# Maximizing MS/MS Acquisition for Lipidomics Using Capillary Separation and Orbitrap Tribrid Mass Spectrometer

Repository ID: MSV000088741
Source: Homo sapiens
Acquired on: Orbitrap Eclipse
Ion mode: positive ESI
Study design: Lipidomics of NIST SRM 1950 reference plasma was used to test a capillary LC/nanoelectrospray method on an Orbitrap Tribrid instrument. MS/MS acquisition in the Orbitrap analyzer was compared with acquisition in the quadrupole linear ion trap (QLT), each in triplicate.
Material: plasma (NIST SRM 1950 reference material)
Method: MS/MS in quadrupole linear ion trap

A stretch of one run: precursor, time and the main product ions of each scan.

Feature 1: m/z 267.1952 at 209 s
+++ over 30%: 54.9240 / 98.9560
+ up to 10%: 57.0280 / 69.0381 / 70.9980 / 80.9670 / 85.0630 / 97.0740 / 109.0631 / 111.0871 / 121.0750 / 125.1260 / 213.0970 / 250.8780

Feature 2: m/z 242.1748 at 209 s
+++ over 30%: 85.9330 / 114.1140 / 126.1310 / 158.0570 / 160.0100 / 175.9010 / 216.0850
++ 10 to 30%: 54.9570 / 85.0780 / 88.0471 / 199.9890 / 213.9771 / 225.2860
+ up to 10%: 81.0680 / 84.0741 / 100.0281 / 108.9980 / 111.0840 / 137.0650 / 141.9240 / 196.8040 / 223.9370

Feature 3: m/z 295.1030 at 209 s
+++ over 30%: 54.9210 / 74.0040 / 80.9960 / 225.8481 / 226.7440 / 228.0770 / 281.9750 / 284.0810
++ 10 to 30%: 56.9720 / 72.9860 / 74.9380 / 84.9250 / 86.9101 / 91.0620 / 92.0710 / 97.0111 / 110.9650 / 115.1191 / 226.2300 / 227.0740 / 266.0580 / 280.1610

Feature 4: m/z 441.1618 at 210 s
+++ over 30%: 99.0041 / 352.1210
+ up to 10%: 54.9970 / 116.0590 / 135.9240 / 139.0911 / 153.0200 / 180.9650 / 228.2170 / 315.2570 / 352.6830 / 395.1630 / 413.1011

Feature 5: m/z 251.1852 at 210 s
+++ over 30%: 57.0170 / 58.9251 / 59.9390 / 101.0990 / 196.0850
++ 10 to 30%: 98.9611 / 148.8930 / 150.0041 / 193.1320 / 224.0530 / 229.0660 / 233.9440 / 234.8260 / 235.2301
+ up to 10%: 69.9950 / 95.1190 / 121.0520 / 123.0661 / 140.1441 / 167.9300 / 207.0641 / 207.8300

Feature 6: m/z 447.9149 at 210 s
+++ over 30%: 98.9860 / 208.8320 / 320.8980 / 361.2961 / 361.8570
++ 10 to 30%: 72.9970 / 74.9100 / 90.9510 / 100.0080 / 149.0611 / 149.9410 / 154.9870 / 210.8511 / 297.0520 / 318.7780 / 320.3951 / 342.9290 / 358.9460 / 360.1310 / 360.7951 / 362.3070 / 432.2440

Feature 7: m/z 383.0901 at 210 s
+++ over 30%: 242.0260
++ 10 to 30%: 56.9470 / 126.0110 / 216.0990 / 259.9301 / 365.1320
+ up to 10%: 69.0120 / 114.1541 / 123.0590 / 125.1601 / 130.8600 / 229.9820 / 233.9440 / 239.3000 / 244.9310 / 246.7601 / 321.2390 / 326.7900 / 327.1150 / 329.3410 / 337.2490 / 359.9501

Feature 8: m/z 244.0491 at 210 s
+++ over 30%: 54.9871 / 83.0820 / 159.9470
++ 10 to 30%: 73.0171 / 111.9450 / 215.9581
+ up to 10%: 57.9820 / 84.9390 / 95.0571 / 102.8910 / 116.8900 / 129.9671 / 131.9370 / 157.8900 / 162.0080 / 180.9570 / 188.0880 / 198.1761 / 214.1300 / 226.1320 / 231.9780 / 233.9940

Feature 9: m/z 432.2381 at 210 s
+++ over 30%: 70.9670 / 85.1100 / 99.0051 / 119.1171
++ 10 to 30%: 57.0300 / 91.0070 / 120.0020 / 135.0391 / 148.8840 / 208.9040 / 210.8280 / 321.1080 / 362.9380 / 414.8111 / 415.1580
+ up to 10%: 71.9550 / 124.9550 / 133.0570 / 165.1100 / 328.3310 / 344.9110 / 348.2710

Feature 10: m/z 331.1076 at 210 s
+++ over 30%: 99.0130
++ 10 to 30%: 108.0621 / 228.9471 / 271.0010
+ up to 10%: 54.9161 / 56.9110 / 70.9810 / 73.0640 / 81.0521 / 82.9260 / 91.0470 / 91.9721 / 94.8870 / 116.9920 / 148.9280 / 162.9490 / 176.9561 / 215.0060 / 230.8650 / 241.2580 / 269.2570 / 312.8430

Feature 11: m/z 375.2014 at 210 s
+++ over 30%: 99.0150
++ 10 to 30%: 73.0530 / 91.0391 / 108.1411 / 108.9471 / 213.1100 / 239.7420 / 259.1130 / 289.0890 / 339.0670 / 356.8330 / 357.2340
+ up to 10%: 93.0200 / 105.0590 / 122.9660 / 182.0391 / 240.8080 / 251.8141 / 286.8410 / 288.0980 / 316.0170 / 359.2300

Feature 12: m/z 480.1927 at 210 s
+++ over 30%: 150.9540 / 166.9830 / 240.9130 / 297.0481 / 301.1700 / 373.0670 / 480.1990
++ 10 to 30%: 73.0680 / 133.1280 / 148.9091 / 171.1291 / 222.9080 / 223.2710 / 225.1391 / 229.2801 / 242.2510 / 295.2061 / 298.0500 / 299.0260 / 355.0461 / 373.3710 / 448.7811

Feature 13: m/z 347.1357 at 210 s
+++ over 30%: 108.0670 / 223.8571 / 328.9911
++ 10 to 30%: 57.0180 / 95.0010 / 98.9510 / 108.9531 / 127.0291 / 129.0241 / 175.0001 / 185.1350 / 194.9681 / 218.8380 / 223.1011 / 229.0011 / 235.2100 / 243.8360 / 268.8361 / 292.7830
+ up to 10%: 124.9441 / 275.8161 / 301.3771

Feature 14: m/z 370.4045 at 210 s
+++ over 30%: 148.9820 / 149.9970 / 166.9350 / 168.0860 / 299.9850
++ 10 to 30%: 91.0090 / 281.0410 / 282.0140 / 299.2230 / 328.0410
+ up to 10%: 57.0190 / 69.0290 / 71.0450 / 94.9350 / 111.0310 / 120.9571 / 132.1530 / 225.9700 / 298.1681 / 298.7770 / 316.8531 / 335.3791

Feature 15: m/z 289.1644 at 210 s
+++ over 30%: 98.9500 / 289.1660
++ 10 to 30%: 54.9490 / 56.9990 / 71.0260 / 107.1061 / 119.0370 / 121.0270 / 133.1780 / 135.1000 / 149.0731 / 162.9280 / 164.9861 / 177.2041 / 197.1640 / 216.9770 / 225.0281 / 228.9100 / 253.0601 / 271.1670
+ up to 10%: 68.9670 / 179.1030

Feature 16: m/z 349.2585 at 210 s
+++ over 30%: 147.0880 / 148.9890 / 229.0021
++ 10 to 30%: 56.9071 / 95.0740 / 137.0220 / 331.2291
+ up to 10%: 70.9600 / 98.9220 / 100.9570 / 107.0250 / 119.1260 / 133.1420 / 165.0291 / 183.1890 / 209.2141 / 210.0141 / 227.2351 / 250.8760 / 257.3050 / 270.9880 / 285.1950

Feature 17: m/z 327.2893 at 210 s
+++ over 30%: 98.9560
++ 10 to 30%: 153.0490 / 174.9440 / 232.9820 / 251.0380
+ up to 10%: 56.9481 / 58.9210 / 71.0051 / 83.0341 / 95.1091 / 115.0530 / 120.9591 / 127.1220 / 135.0771 / 137.0240 / 151.8780 / 169.1751 / 170.8840 / 214.8860 / 228.0641 / 229.0301 / 309.2320

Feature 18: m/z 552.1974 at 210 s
+++ over 30%: 149.0530 / 221.1151 / 223.0311 / 224.8961 / 227.2060 / 239.1171 / 239.9971 / 241.0560 / 295.0880 / 297.0951 / 301.0090 / 371.1480
++ 10 to 30%: 167.0280 / 222.1060 / 225.9810 / 296.1591 / 298.9450 / 300.1290 / 355.0041 / 357.0561 / 369.0790
+ up to 10%: 370.2030

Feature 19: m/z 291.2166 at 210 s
+++ over 30%: 101.0770
++ 10 to 30%: 59.0470 / 123.0061 / 148.8870
+ up to 10%: 57.0241 / 69.0550 / 71.0240 / 80.9410 / 83.0380 / 95.1111 / 97.0620 / 105.0000 / 141.1270 / 197.1120 / 211.2300 / 219.0470 / 235.1790 / 236.9650 / 247.1361 / 251.1251 / 257.2650 / 275.0960

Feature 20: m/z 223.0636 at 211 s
+++ over 30%: 54.8931 / 81.0841 / 105.0520
++ 10 to 30%: 79.0220
+ up to 10%: 56.9590 / 69.0520 / 83.1010 / 95.1300 / 97.0890 / 99.0141 / 107.0850 / 109.1470 / 121.0550 / 123.0120 / 146.9410 / 151.0300 / 169.0361 / 182.9890 / 197.0620 / 207.0050 / 208.9780 / 211.0610

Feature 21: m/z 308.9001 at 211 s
+++ over 30%: 58.9621
++ 10 to 30%: 56.9320 / 123.0161
+ up to 10%: 54.9561 / 82.9290 / 95.0400 / 101.9480 / 107.1150 / 117.1350 / 121.1131 / 134.9841 / 155.1880 / 168.1521 / 206.9640 / 213.0540 / 224.8160 / 235.0910 / 249.2550 / 250.2091 / 257.9340 / 281.0500 / 291.1110

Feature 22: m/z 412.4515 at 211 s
+++ over 30%: 57.0200 / 58.9800 / 87.0460 / 210.0551 / 237.8741 / 326.9440 / 331.7610 / 349.4080
++ 10 to 30%: 71.0240 / 94.0810 / 99.8860 / 101.1370 / 111.0270 / 113.9950 / 140.1061 / 205.1080 / 226.0730 / 246.7700 / 282.3080 / 325.0530 / 379.8851 / 395.2040

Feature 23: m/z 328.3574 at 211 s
+++ over 30%: 221.1090 / 225.0391 / 239.0081
++ 10 to 30%: 99.0380
+ up to 10%: 55.0111 / 56.9220 / 70.9591 / 72.9240 / 85.0791 / 91.0160 / 95.0761 / 123.0721 / 132.8470 / 148.9970 / 154.0070 / 164.0421 / 166.9591 / 198.9390 / 226.8701 / 275.1030 / 285.7840 / 310.1490

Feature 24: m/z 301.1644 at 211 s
+++ over 30%: 98.9620 / 241.9730 / 254.9581
++ 10 to 30%: 56.9281 / 81.0531 / 86.0240 / 107.0611 / 109.0580 / 113.0191 / 126.0601 / 148.9920 / 160.9900 / 183.0311 / 211.0431 / 212.8910 / 215.1730 / 215.8400 / 216.2651 / 260.1090 / 282.8760
+ up to 10%: 95.0191 / 129.0070

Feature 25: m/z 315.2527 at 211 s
+++ over 30%: 56.9671 / 91.0730 / 92.0240 / 121.1260 / 139.0280 / 149.0280 / 149.9650 / 203.1120 / 224.9851 / 226.0920
++ 10 to 30%: 55.9410 / 69.0270 / 71.0200 / 82.0760 / 93.0001 / 97.1101 / 105.0960 / 110.9891 / 151.0560 / 163.1501 / 185.2011 / 297.1280

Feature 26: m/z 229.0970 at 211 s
+++ over 30%: 100.0670 / 108.0720
++ 10 to 30%: 54.9291 / 69.0580 / 83.0980 / 94.9701 / 113.9940 / 115.0170
+ up to 10%: 56.9990 / 72.9970 / 80.0380 / 81.0050 / 88.0590 / 93.0640 / 97.0900 / 100.9230 / 104.9911 / 109.1490 / 111.1140 / 123.1271 / 147.1280 / 151.0490

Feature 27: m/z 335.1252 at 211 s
+++ over 30%: 86.0381 / 100.0450 / 101.0620 / 109.0010 / 122.9691 / 131.0561 / 133.0020 / 135.8321 / 148.9930 / 150.0720 / 163.9920 / 171.0721 / 176.0640 / 276.9691 / 278.0301 / 301.2881 / 319.0970 / 327.7350
++ 10 to 30%: 57.9060 / 126.9750 / 203.8560 / 268.8981

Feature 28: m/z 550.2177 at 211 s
+++ over 30%: 149.0280 / 221.2510 / 222.2180 / 223.0860 / 223.8850 / 224.9970 / 225.8880 / 226.9730 / 239.1370 / 240.0141 / 241.0390 / 242.0031 / 298.1301 / 299.9791 / 356.1151 / 369.9900 / 371.0450 / 372.1140
++ 10 to 30%: 73.0440 / 296.1840 / 299.1330 / 300.9831

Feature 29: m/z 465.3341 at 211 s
+++ over 30%: 360.9240 / 361.8850 / 432.0960
++ 10 to 30%: 73.0540 / 91.0241 / 168.1601 / 224.9470 / 226.9210 / 301.0070 / 342.9481 / 360.0020 / 360.3140 / 361.3290 / 362.3401 / 409.8380 / 448.0200
+ up to 10%: 75.0530 / 83.0230 / 170.9510 / 224.1231 / 367.7940 / 369.2290

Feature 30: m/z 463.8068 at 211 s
+++ over 30%: 360.9001 / 431.1331
++ 10 to 30%: 73.0250 / 90.9890 / 342.9731 / 358.8370 / 359.9420 / 407.8440 / 425.7430
+ up to 10%: 93.0300 / 149.0201 / 166.8871 / 168.9890 / 193.0600 / 223.1220 / 225.1330 / 340.9471 / 344.9550 / 390.3011 / 407.2670 / 435.9550 / 447.1570

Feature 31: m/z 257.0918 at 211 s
+++ over 30%: 54.9350 / 56.9510 / 68.9520 / 95.0190 / 107.9631 / 122.0530 / 136.1200 / 142.0661 / 238.9471
++ 10 to 30%: 66.9901 / 81.0160 / 103.0780 / 108.9120 / 112.9970 / 133.1201 / 159.0871 / 183.1120 / 187.1110 / 197.2230 / 210.9231 / 215.1450 / 239.9621

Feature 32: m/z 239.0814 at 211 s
+++ over 30%: 221.0280 / 239.0820
++ 10 to 30%: 57.0081 / 72.9351 / 89.0400 / 91.0110 / 95.0721 / 104.9700 / 123.0770
+ up to 10%: 58.9280 / 69.0380 / 71.0590 / 81.0710 / 83.0511 / 93.0081 / 109.0770 / 119.0110 / 133.0130 / 163.0910 / 165.0090 / 193.2260 / 197.1260

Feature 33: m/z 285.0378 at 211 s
+++ over 30%: 55.0000 / 56.9601 / 88.0940 / 89.0120 / 99.0091 / 142.0350 / 143.0300 / 144.0280 / 159.9000 / 216.0750 / 268.9281
++ 10 to 30%: 62.9010 / 68.9730 / 81.0400 / 85.0161 / 109.1360 / 113.0550 / 141.0490 / 169.8590 / 213.0760 / 267.2761 / 270.8061

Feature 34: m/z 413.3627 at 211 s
+++ over 30%: 56.9100 / 85.0510 / 129.0280 / 189.1531 / 301.1220
++ 10 to 30%: 70.9720 / 86.0700 / 95.0230 / 99.9301 / 100.9920 / 106.9360 / 111.0120 / 114.0060 / 144.9181 / 147.0080 / 210.1430 / 213.1481 / 259.1060 / 281.1700 / 331.7390 / 349.1490 / 395.1151

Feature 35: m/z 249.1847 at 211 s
+++ over 30%: 58.9921 / 78.9680 / 99.0810 / 101.0431 / 161.0321 / 161.9110 / 194.1030 / 204.1611 / 232.0790
++ 10 to 30%: 56.9810 / 68.8780 / 71.0080 / 83.0550 / 91.0100 / 118.0170 / 179.7970 / 208.0991 / 214.0060 / 215.1230 / 221.9281 / 226.9370 / 228.8530

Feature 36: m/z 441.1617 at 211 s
+++ over 30%: 99.1020 / 100.0601 / 353.0940
++ 10 to 30%: 58.9341 / 276.9021
+ up to 10%: 117.1090 / 123.1411 / 127.8291 / 153.9880 / 164.1021 / 201.9921 / 211.1631 / 242.8060 / 250.0060 / 255.1040 / 300.8251 / 308.0750 / 352.2940 / 389.2890 / 391.9750 / 397.9330 / 424.3910

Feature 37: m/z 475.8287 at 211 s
+++ over 30%: 148.9601 / 166.9810 / 221.1001 / 224.9921 / 239.0390 / 295.0551 / 299.0740 / 369.1070
++ 10 to 30%: 72.9471 / 226.9161 / 313.0500
+ up to 10%: 91.0120 / 210.8901 / 222.9040 / 227.2660 / 281.0570 / 285.0040 / 297.0591 / 354.8570 / 355.1811 / 387.0720 / 441.3210

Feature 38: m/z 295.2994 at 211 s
+++ over 30%: 225.0081
++ 10 to 30%: 72.9901 / 91.0011 / 227.0400
+ up to 10%: 56.9951 / 59.0100 / 84.9400 / 109.0820 / 123.0960 / 137.1260 / 161.1041 / 193.2071 / 221.0770 / 229.0380 / 277.1430

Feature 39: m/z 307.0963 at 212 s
+++ over 30%: 58.9571
++ 10 to 30%: 56.9170 / 122.9650
+ up to 10%: 69.1010 / 80.9841 / 90.9500 / 95.0720 / 113.1110 / 117.1281 / 120.9890 / 124.9450 / 149.1441 / 164.9600 / 171.1101 / 175.0360 / 212.8680 / 249.0171 / 252.9970 / 254.8991 / 272.9791 / 291.0070 / 292.2090

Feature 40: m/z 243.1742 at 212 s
+++ over 30%: 54.9900 / 56.9880 / 81.0800 / 83.0430 / 95.0120 / 105.1290 / 113.0160 / 123.0930 / 144.9821 / 158.9720
++ 10 to 30%: 66.9251 / 70.9860 / 99.0721 / 101.9270 / 107.1060 / 109.0211 / 148.9670 / 157.0120 / 173.0760 / 186.9851 / 215.0791 / 225.1190

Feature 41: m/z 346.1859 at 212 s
+++ over 30%: 86.9950 / 99.0340 / 108.0300
++ 10 to 30%: 54.9421 / 56.9141 / 69.0750 / 71.0030 / 101.1241 / 109.0480 / 111.0260 / 123.1021 / 129.0340 / 147.0101 / 158.9060 / 198.9360 / 204.0421 / 213.1800 / 239.1860 / 255.2051 / 275.1320 / 299.9360 / 328.0121

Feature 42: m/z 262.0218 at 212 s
+++ over 30%: 98.9860
++ 10 to 30%: 42.9451 / 72.9250 / 88.0890 / 95.0610 / 113.0800 / 129.9320 / 137.0901 / 144.1701 / 152.8440 / 160.0160 / 166.9900 / 186.0050 / 199.1321 / 202.0071 / 204.0030 / 205.7990 / 214.1201 / 215.9080 / 220.2231 / 220.8150 / 244.1330

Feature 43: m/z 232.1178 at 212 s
+++ over 30%: 99.0081 / 204.1320
++ 10 to 30%: 56.9540 / 69.0960 / 100.1260 / 101.1071 / 105.0430 / 122.8941 / 127.0420 / 137.1680 / 150.0230 / 155.0030 / 168.0270 / 175.7910 / 195.9070 / 203.0171
+ up to 10%: 54.9750 / 88.0671 / 107.0500 / 135.0710 / 150.9510 / 185.8650

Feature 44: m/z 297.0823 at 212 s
+++ over 30%: 54.9210 / 72.9590 / 81.0930 / 85.0541 / 88.9511 / 99.0520 / 182.1250 / 224.8930 / 225.9161 / 226.2750 / 226.9091 / 227.8650 / 262.0520 / 263.0690 / 282.0790 / 284.0571
++ 10 to 30%: 56.9720 / 75.0000 / 83.0911 / 104.9750 / 217.1601 / 280.1630

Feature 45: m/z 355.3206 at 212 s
+++ over 30%: 73.0200 / 90.9771 / 285.0380
++ 10 to 30%: 268.8881
+ up to 10%: 56.9860 / 58.9441 / 66.8800 / 74.9311 / 84.8770 / 88.0270 / 103.0890 / 109.1481 / 113.0570 / 142.1211 / 173.0940 / 175.1640 / 198.9740 / 255.0011 / 285.7790 / 301.1830 / 302.8160 / 337.3520

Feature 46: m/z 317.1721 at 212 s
+++ over 30%: 56.9750 / 69.0290 / 83.0570 / 95.1280 / 99.1070 / 121.0770 / 123.0701 / 163.0120 / 165.1510 / 169.1991 / 173.2161 / 200.8961 / 215.0300 / 217.0751 / 227.1410 / 236.0370 / 241.1521 / 243.2100 / 247.0340 / 257.2180 / 280.8121 / 299.1980

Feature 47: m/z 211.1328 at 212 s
+++ over 30%: 95.0200 / 104.9430 / 211.1320
++ 10 to 30%: 55.0430 / 56.8921 / 68.9910 / 71.0190 / 80.9720 / 90.9600 / 93.0450 / 99.0970 / 118.9960 / 121.0600 / 148.9620 / 151.0500 / 155.0510 / 165.0931 / 169.0140 / 183.0030 / 192.9870
+ up to 10%: 66.9420 / 133.0030

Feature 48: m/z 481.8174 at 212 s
+++ over 30%: 89.0090 / 164.0630 / 228.1521 / 319.3390 / 347.1860 / 351.0240 / 382.9020 / 385.2700 / 391.0730 / 395.0811 / 408.6550 / 409.0310 / 409.4330 / 419.7090 / 425.4891 / 426.9990 / 428.9130 / 436.9661 / 444.4830 / 447.6550 / 454.9140 / 465.7511

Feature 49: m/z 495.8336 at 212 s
+++ over 30%: 91.0341 / 133.0211 / 213.1621 / 232.9500 / 259.0820 / 294.9120 / 321.2010 / 428.7070 / 478.7240 / 479.1000
++ 10 to 30%: 89.0460 / 164.0240 / 185.9200 / 216.2321 / 220.1470 / 229.0580 / 292.9771 / 315.2020 / 397.1810 / 402.4520 / 450.9070 / 452.4120

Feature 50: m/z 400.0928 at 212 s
+++ over 30%: 82.9770 / 87.9791 / 101.0881 / 199.0140 / 212.9050 / 213.9321 / 241.0850 / 259.0070
++ 10 to 30%: 58.0410 / 71.0070 / 102.0690 / 128.9110 / 143.1091 / 166.9910 / 184.8640 / 199.8280 / 200.1350 / 215.0160 / 283.1830 / 299.2120 / 300.2310 / 347.1771

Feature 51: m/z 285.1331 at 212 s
+++ over 30%: 54.8960 / 56.9260 / 98.9560 / 142.0620 / 143.0810 / 144.0900 / 159.9370 / 216.0620 / 269.0190
++ 10 to 30%: 62.9061 / 70.9990 / 81.0520 / 84.9930 / 89.0100 / 117.0001 / 125.0131 / 141.1571 / 161.0880 / 169.8821 / 226.0120 / 243.0430 / 243.9120

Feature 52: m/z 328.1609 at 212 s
+++ over 30%: 221.0360 / 225.0190 / 239.0580
++ 10 to 30%: 98.9280
+ up to 10%: 56.9160 / 71.0270 / 72.9360 / 89.0680 / 90.9280 / 95.0721 / 97.1350 / 111.1381 / 132.9820 / 153.0450 / 153.9010 / 174.9340 / 215.0121 / 228.1860 / 233.1820 / 234.0480 / 293.2560 / 310.1340

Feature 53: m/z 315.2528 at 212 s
+++ over 30%: 54.9301 / 57.0010 / 57.9510 / 71.0640 / 81.0800 / 84.9970 / 90.9660 / 92.1031 / 102.0911 / 120.9950 / 139.1700 / 140.0650 / 186.0831 / 203.1740 / 204.1580 / 216.1071 / 227.0750 / 263.1140
++ 10 to 30%: 94.9860 / 96.9420 / 149.8660 / 187.0770

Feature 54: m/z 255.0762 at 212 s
+++ over 30%: 54.9470 / 56.9851 / 69.0381 / 71.0590 / 81.0590 / 82.9920 / 84.9790 / 95.0570 / 96.9761 / 98.9230 / 109.1130 / 111.0640 / 113.9540 / 121.0821 / 135.1520 / 142.1180 / 177.1590 / 195.2131 / 199.0790 / 237.2120
++ 10 to 30%: 159.0150 / 171.1730

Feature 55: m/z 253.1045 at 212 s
+++ over 30%: 56.9900 / 69.0381 / 95.0591 / 98.9450 / 109.0691 / 123.0630 / 141.0110 / 197.1101
++ 10 to 30%: 70.9600 / 81.0610 / 97.0630 / 111.1300 / 113.0750 / 121.0580 / 135.0690 / 137.0861 / 150.9861 / 170.9940 / 179.0810 / 225.0400 / 228.7750 / 235.1320

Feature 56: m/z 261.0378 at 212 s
+++ over 30%: 54.9930 / 56.9550 / 82.9971 / 95.1001 / 113.9490 / 121.1580 / 154.9940 / 159.8490 / 201.0021 / 215.0020 / 216.0120 / 218.9270 / 243.0500
++ 10 to 30%: 71.0660 / 99.1280 / 107.0111 / 112.1471 / 149.0801 / 158.8911 / 169.8961 / 187.2090 / 191.1361

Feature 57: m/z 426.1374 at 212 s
+++ over 30%: 203.0771
++ 10 to 30%: 71.0521 / 121.1320 / 139.1391 / 185.0990
+ up to 10%: 57.0140 / 69.0150 / 80.9820 / 107.0180 / 131.0701 / 149.0900 / 157.1040 / 167.0720 / 203.9100

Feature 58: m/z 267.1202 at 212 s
+++ over 30%: 69.0200 / 71.0010 / 80.9691 / 84.9820 / 94.9981 / 98.9631 / 109.0870 / 121.0280 / 149.0711 / 151.0851 / 208.9550 / 249.0500
++ 10 to 30%: 54.9460 / 133.0270 / 137.0670 / 147.0770 / 158.9941 / 165.0591 / 175.0940 / 193.1350 / 207.1771 / 223.1691

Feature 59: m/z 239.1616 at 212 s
+++ over 30%: 91.1270 / 104.9660 / 157.8480 / 158.1650 / 222.1190
++ 10 to 30%: 54.9311 / 68.9450 / 70.9201 / 83.1190 / 86.0980 / 88.9970 / 103.0650 / 106.0300 / 116.9511 / 132.9760 / 151.9630 / 155.9290 / 170.0321 / 173.8260 / 184.1150 / 211.9840 / 213.9970

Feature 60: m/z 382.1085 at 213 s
+++ over 30%: 58.9841 / 115.1341 / 196.9701 / 215.1201 / 231.2071 / 240.8690 / 241.1980 / 258.9270 / 292.8831
++ 10 to 30%: 65.0710 / 87.0130 / 101.0830 / 111.0891 / 117.0091 / 153.1170 / 163.8680 / 210.2511 / 213.0220 / 269.0770 / 279.3141 / 297.8480 / 308.2660

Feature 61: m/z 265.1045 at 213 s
+++ over 30%: 265.1050
++ 10 to 30%: 55.0681 / 56.9751 / 81.0730 / 93.0180 / 95.0710 / 109.1370 / 111.0300 / 125.0640 / 135.0451 / 149.0530 / 163.1380 / 177.0980 / 190.9741 / 247.0280
+ up to 10%: 97.0791 / 121.0710 / 147.1741 / 173.0420 / 183.0400 / 209.2231 / 223.0680

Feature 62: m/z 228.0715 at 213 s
+++ over 30%: 54.9211 / 55.9501 / 59.9960 / 83.0220 / 84.0970
++ 10 to 30%: 56.9460 / 72.9650 / 88.0530 / 95.0840 / 200.2430 / 210.0951
+ up to 10%: 67.0880 / 69.0140 / 70.9730 / 74.0391 / 80.9790 / 109.0090 / 109.9971 / 123.1290 / 135.1191 / 150.8481 / 182.9410

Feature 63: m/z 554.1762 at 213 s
+++ over 30%: 220.9590 / 223.0351 / 224.8411 / 239.0941 / 240.0580 / 241.0060 / 299.1360 / 355.0400 / 371.0840
++ 10 to 30%: 221.2780 / 221.9981 / 223.9920 / 225.1500 / 226.0190 / 227.2180 / 241.9230 / 297.0530 / 301.0321 / 302.9510 / 356.9530 / 357.8900 / 413.4391
